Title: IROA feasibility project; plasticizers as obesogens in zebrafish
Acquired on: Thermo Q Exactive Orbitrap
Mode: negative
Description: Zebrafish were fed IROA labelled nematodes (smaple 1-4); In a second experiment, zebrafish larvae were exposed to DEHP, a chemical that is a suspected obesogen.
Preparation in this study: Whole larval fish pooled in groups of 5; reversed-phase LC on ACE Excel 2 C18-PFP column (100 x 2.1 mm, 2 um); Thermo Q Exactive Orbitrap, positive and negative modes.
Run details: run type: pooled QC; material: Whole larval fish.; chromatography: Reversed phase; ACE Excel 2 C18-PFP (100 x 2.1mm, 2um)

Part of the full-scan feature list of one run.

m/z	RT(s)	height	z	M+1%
381.154	670	1.9e5	1	23
453.287	670	1.7e5	1	28
241.055	670	1.1e5	1	12
243.160	671	1.0e5	1	17
280.124	671	8.4e4	2	38
288.146	671	3.4e5	1	14
214.072	671	2.3e5	1	9
112.989	671	6.6e4	-	-
445.244	672	7.6e4	1	25
417.213	672	1.2e5	1	29
255.160	672	8.1e4	1	17
89.024	672	8.7e4	-	-
211.134	673	1.0e5	1	15
237.075	673	9.1e4	-	-
299.186	673	1.0e5	1	20
89.024	674	8.3e4	-	-
185.118	674	2.2e5	-	-
248.960	674	1.3e5	-	-
369.174	674	3.6e5	1	20
355.174	675	2.3e5	1	17
140.986	675	7.0e4	-	-
102.956	676	2.0e5	-	-
328.162	676	1.1e5	2	32
315.180	676	4.5e5	1	18
89.024	676	9.5e4	-	-
227.129	677	1.5e5	1	14
253.144	677	5.5e5	1	16
251.128	678	1.1e5	1	16
288.145	678	2.7e5	1	14
214.072	678	2.4e5	1	8
171.066	678	1.6e5	1	9
395.168	678	1.4e5	1	20
287.151	679	9.1e4	-	-
359.208	679	1.0e5	1	21
255.121	679	9.5e4	1	14
465.248	679	7.3e4	1	27
516.294	679	2.2e5	1	32
395.190	680	1.6e5	1	21
188.951	680	1.4e5	1	8
196.134	680	4.1e5	1	12
481.240	681	1.7e5	1	28
104.954	681	7.4e4	-	-
146.939	682	1.2e5	-	-
129.976	682	1.0e5	-	-
220.942	682	8.3e4	1	9
190.928	683	1.5e5	-	-
112.998	683	7.0e4	-	-
409.184	683	2.4e5	-	-
400.097	684	2.3e5	1	21
394.083	685	2.3e5	1	13
221.082	685	4.3e5	1	14
327.179	685	1.4e5	-	-
362.101	685	2.1e5	-	-
349.102	685	1.5e5	1	19
838.356	685	4.2e5	1	41
322.082	685	3.9e5	1	20
619.224	685	1.2e5	-	-
345.190	685	8.1e4	-	-
91.054	686	5.0e5	1	5
300.101	686	3.0e5	1	18
92.025	686	8.9e4	-	-
98.995	686	8.6e4	-	-
832.333	686	7.2e4	-	-
146.061	686	7.0e4	-	-
148.048	686	2.8e5	-	-
189.774	686	2.8e5	-	-
92.007	686	1.1e5	-	-
263.671	686	1.1e5	-	-
613.207	686	7.6e4	-	-
190.324	686	4.2e5	1	7
877.354	686	1.2e5	1	57
189.783	686	1.8e5	-	-
877.365	686	1.1e5	1	62
315.180	687	1.2e5	-	-
916.370	687	8.4e4	-	-
459.258	687	1.7e5	1	26
401.111	687	1.2e5	-	-
339.111	687	1.6e5	1	19
142.066	687	3.2e5	1	14
100.003	687	7.5e4	-	-
437.293	687	6.6e4	-	-
186.056	688	3.3e5	1	12
433.092	688	1.6e5	1	21
201.150	688	8.9e4	-	-
211.134	688	7.5e4	-	-
361.094	688	2.5e5	-	-
363.090	688	8.4e4	-	-
388.112	688	8.1e4	-	-
439.111	688	2.0e5	1	21
341.195	688	9.0e4	1	22
183.139	689	7.9e4	1	14
313.202	689	1.0e5	1	20
213.015	689	1.9e5	1	8
83.024	690	7.2e4	-	-
248.981	690	1.2e5	1	5
248.902	691	1.8e5	1	9
265.143	691	8.9e4	1	15
385.238	691	8.7e4	1	25
255.160	692	9.9e4	1	15
477.170	692	1.3e5	1	23
